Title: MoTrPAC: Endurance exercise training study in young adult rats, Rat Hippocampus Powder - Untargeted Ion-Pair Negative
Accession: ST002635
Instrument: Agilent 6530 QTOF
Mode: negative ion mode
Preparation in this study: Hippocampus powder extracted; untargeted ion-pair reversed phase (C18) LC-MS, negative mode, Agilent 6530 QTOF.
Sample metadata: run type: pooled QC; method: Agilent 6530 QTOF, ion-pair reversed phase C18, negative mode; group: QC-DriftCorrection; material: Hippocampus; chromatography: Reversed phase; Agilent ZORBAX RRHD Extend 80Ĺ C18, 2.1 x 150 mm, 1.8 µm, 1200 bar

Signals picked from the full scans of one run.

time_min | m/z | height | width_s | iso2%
15.60 | 971.169 | 9.3e2 | 5 | -
15.60 | 520.309 | 7.6e2 | 6 | -
15.60 | 708.416 | 7.2e2 | 9 | -
15.60 | 1050.842 | 7.2e2 | 5 | -
15.60 | 946.532 | 6.9e2 | 13 | -
15.62 | 485.145 | 2.5e3 | 7 | -
15.62 | 511.305 | 1.9e3 | 8 | -
15.62 | 546.288 | 1.7e3 | 7 | -
15.62 | 390.269 | 1.5e3 | 6 | -
15.62 | 971.862 | 1.5e3 | 7 | -
15.62 | 812.581 | 1.4e3 | 9 | -
15.62 | 743.447 | 1.4e3 | 10 | -
15.62 | 594.340 | 1.0e3 | 6 | -
15.62 | 1056.149 | 1.0e3 | 5 | -
15.62 | 711.284 | 7.6e2 | 8 | -
15.62 | 567.441 | 7.2e2 | 6 | -
15.63 | 931.676 | 2.6e3 | 4 | -
15.63 | 687.458 | 2.6e3 | 6 | -
15.63 | 873.502 | 1.9e3 | 7 | -
15.63 | 718.418 | 9.7e2 | 19 | -
15.63 | 983.645 | 7.2e2 | 11 | -
15.63 | 883.610 | 6.6e2 | 17 | -
15.63 | 702.400 | 6.6e2 | 7 | -
15.65 | 907.678 | 2.8e3 | 5 | -
15.65 | 688.462 | 2.2e3 | 4 | -
15.65 | 772.435 | 1.5e3 | 5 | -
15.65 | 609.351 | 1.1e3 | 8 | -
15.65 | 561.357 | 1.0e3 | 9 | -
15.65 | 918.533 | 8.7e2 | 17 | -
15.65 | 692.222 | 8.4e2 | 15 | -
15.67 | 595.320 | 3.0e3 | 7 | -
15.67 | 925.605 | 2.9e3 | 6 | -
15.67 | 1032.567 | 2.8e3 | 5 | -
15.67 | 800.579 | 2.7e3 | 8 | -
15.67 | 947.585 | 2.6e3 | 4 | -
15.67 | 629.281 | 2.3e3 | 8 | -
15.67 | 494.298 | 2.3e3 | 12 | -
15.67 | 788.584 | 2.2e3 | 5 | -
15.67 | 636.384 | 1.3e3 | 13 | -
15.67 | 607.245 | 1.2e3 | 8 | -
15.67 | 650.366 | 9.8e2 | 16 | -
15.67 | 576.373 | 8.8e2 | 21 | -
15.67 | 886.509 | 7.7e2 | 10 | -
15.67 | 728.595 | 7.1e2 | 5 | -
15.67 | 791.589 | 7.0e2 | 17 | -
15.67 | 937.527 | 7.0e2 | 9 | -
15.67 | 1127.592 | 6.6e2 | 7 | -
15.68 | 1142.120 | 3.5e3 | 7 | 18
15.68 | 528.217 | 3.3e3 | 8 | -
15.68 | 849.501 | 2.4e3 | 7 | -
15.68 | 965.681 | 2.1e3 | 4 | -
15.68 | 531.191 | 2.1e3 | 8 | -
15.68 | 1117.543 | 1.8e3 | 6 | -
15.68 | 751.413 | 1.8e3 | 6 | -
15.68 | 833.416 | 1.6e3 | 4 | -
15.68 | 745.459 | 1.4e3 | 5 | -
15.68 | 241.216 | 1.4e3 | 4 | -
15.68 | 626.305 | 1.4e3 | 11 | -
15.68 | 613.193 | 1.4e3 | 6 | -
15.68 | 968.656 | 1.3e3 | 5 | -
15.68 | 610.220 | 1.3e3 | 8 | -
15.68 | 714.259 | 1.3e3 | 8 | -
15.68 | 538.349 | 1.1e3 | 9 | -
15.68 | 1066.746 | 1.0e3 | 4 | -
15.68 | 433.281 | 9.6e2 | 6 | -
15.68 | 796.258 | 9.1e2 | 9 | -
15.68 | 932.513 | 8.6e2 | 21 | -
15.68 | 996.219 | 7.6e2 | 7 | -
15.68 | 934.482 | 6.8e2 | 7 | -
15.70 | 609.519 | 3.2e3 | 8 | -
15.70 | 449.188 | 3.0e3 | 8 | -
15.70 | 748.437 | 3.0e3 | 5 | -
15.70 | 568.359 | 2.6e3 | 9 | -
15.70 | 525.242 | 2.5e3 | 8 | -
15.70 | 846.523 | 1.8e3 | 7 | -
15.70 | 634.340 | 1.8e3 | 7 | -
15.70 | 784.585 | 1.5e3 | 4 | -
15.70 | 656.316 | 1.3e3 | 5 | -
15.70 | 948.868 | 1.1e3 | 8 | -
15.70 | 826.275 | 1.1e3 | 10 | -
15.70 | 929.516 | 9.3e2 | 21 | -
15.70 | 660.353 | 8.4e2 | 9 | -
15.72 | 998.167 | 2.9e3 | 6 | -
15.72 | 567.343 | 2.6e3 | 10 | -
15.72 | 389.297 | 2.5e3 | 6 | -
15.72 | 534.167 | 1.5e3 | 7 | -
15.72 | 461.145 | 1.2e3 | 7 | -
15.72 | 947.520 | 1.1e3 | 16 | -
15.72 | 616.169 | 1.1e3 | 7 | -
15.72 | 554.300 | 1.1e3 | 12 | -
15.73 | 631.472 | 3.1e3 | 5 | -
15.73 | 564.366 | 2.0e3 | 10 | -
15.73 | 626.347 | 1.8e3 | 8 | -
15.73 | 802.596 | 1.3e3 | 10 | -
15.73 | 713.474 | 9.9e2 | 5 | -
15.73 | 907.250 | 6.7e2 | 7 | -
15.75 | 329.250 | 3.6e3 | 7 | -
15.75 | 621.335 | 2.9e3 | 6 | -
15.75 | 330.253 | 1.5e3 | 6 | -
15.75 | 316.921 | 1.2e3 | 20 | -
